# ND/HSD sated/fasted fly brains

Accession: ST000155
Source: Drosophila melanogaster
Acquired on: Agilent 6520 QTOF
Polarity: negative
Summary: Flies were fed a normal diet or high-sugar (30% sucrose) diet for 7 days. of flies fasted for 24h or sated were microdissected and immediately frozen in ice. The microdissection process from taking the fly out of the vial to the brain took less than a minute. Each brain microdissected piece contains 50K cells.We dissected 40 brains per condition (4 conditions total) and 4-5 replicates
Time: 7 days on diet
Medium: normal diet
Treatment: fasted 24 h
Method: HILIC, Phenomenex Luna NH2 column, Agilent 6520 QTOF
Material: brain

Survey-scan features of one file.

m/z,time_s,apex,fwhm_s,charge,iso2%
303.199,260,2.6e3,18,-,-
313.167,262,4.3e3,19,-,-
311.168,263,6.3e4,18,-,-
486.134,263,2.6e3,16,-,-
339.326,265,4.1e4,18,1,5
312.171,266,1.3e4,18,-,-
485.133,266,7.6e3,18,-,-
471.117,272,3.6e3,17,1,22
297.152,273,2.9e4,17,1,7
471.118,274,3.9e3,18,1,20
275.167,275,5.6e3,20,-,-
311.295,279,1.5e4,20,1,4
232.923,282,3.6e3,67,-,-
130.087,285,4.4e3,43,-,-
309.280,285,2.8e3,18,1,-
209.084,292,5.6e3,20,-,-
365.265,293,3.0e3,17,1,-
283.264,294,6.8e5,20,1,2
379.251,295,1.8e4,21,1,14
281.248,303,2.5e5,20,1,-
377.234,303,5.7e3,22,-,-
269.248,307,1.7e4,21,1,-
881.514,309,3.2e3,31,-,-
861.546,310,6.1e4,25,1,17
375.220,311,4.0e3,22,-,-
279.233,312,2.2e5,21,1,-
255.233,315,5.1e5,21,1,2
859.533,315,1.7e5,28,1,-
837.543,315,3.0e3,29,-,-
267.233,316,3.6e3,22,-,-
857.518,318,1.7e5,28,1,-
277.217,318,6.6e4,22,1,-
351.220,318,1.2e4,23,1,15
879.499,319,3.2e3,29,1,-
855.502,322,5.8e4,26,1,-
835.531,322,1.5e4,29,1,-
833.517,323,3.4e4,28,1,-
254.220,324,1.3e4,24,-,-
293.179,326,2.6e3,27,-,-
253.217,327,7.3e4,23,-,-
853.486,327,9.7e3,26,1,-
831.502,328,2.0e4,25,1,-
829.486,329,4.5e3,24,1,-
248.972,330,5.7e3,61,-,-
241.217,331,1.1e4,27,1,-
807.501,331,5.0e3,27,1,-
805.487,337,3.1e3,27,-,-
227.202,341,4.8e5,25,1,1
136.936,341,3.0e3,132,-,-
323.189,343,1.2e4,27,1,-
225.186,345,3.6e3,33,-,-
232.923,346,4.7e3,198,1,-
208.934,349,2.9e3,103,-,-
172.957,350,1.7e4,367,-,-
175.043,350,1.4e4,385,-,-
447.134,350,5.1e3,33,1,-
341.108,350,3.5e3,116,1,-
213.185,356,2.6e3,34,-,-
179.055,367,5.3e3,66,1,-
377.084,367,2.9e3,110,1,-
1040.039,374,1.8e4,4,-,-
199.170,387,1.4e4,40,-,-
203.082,390,2.6e3,36,-,-
164.071,392,4.0e3,32,-,-
148.043,423,3.1e3,46,1,-
339.228,443,5.6e3,33,1,-
171.139,452,5.3e3,32,1,-
157.123,481,2.9e4,14,1,-
143.107,508,5.3e3,14,1,-
267.073,514,4.9e3,41,1,-
597.302,531,5.3e3,22,1,-
814.559,538,1.4e4,12,1,-
816.574,538,6.5e3,11,1,22
812.543,540,9.0e3,11,1,-
772.545,541,3.0e3,13,1,-
595.288,542,2.0e4,15,1,-
593.272,546,1.1e4,13,1,-
810.523,546,4.5e3,13,1,-
824.484,546,3.5e3,14,1,42
788.541,547,8.3e4,13,1,12
808.510,548,9.9e3,14,1,-
786.529,550,2.8e5,12,1,-
806.494,552,9.6e3,13,1,-
119.036,552,8.4e3,9,-,-
822.467,552,3.7e3,15,1,-
569.271,552,3.2e3,18,1,-
248.972,552,2.8e3,27,-,-
784.513,553,2.8e5,12,1,-
772.517,556,2.6e3,13,1,-
782.497,557,2.8e5,13,1,-
804.478,557,8.8e3,16,1,-
180.066,557,4.1e3,24,-,-
820.451,558,3.5e3,15,1,-
760.512,559,2.9e4,15,1,23
780.482,562,3.0e5,13,1,-
802.464,562,1.0e4,15,1,-
818.437,562,4.3e3,16,1,-
758.497,564,4.8e4,14,1,-
778.467,564,1.6e5,11,1,-
816.425,564,2.8e3,12,1,-
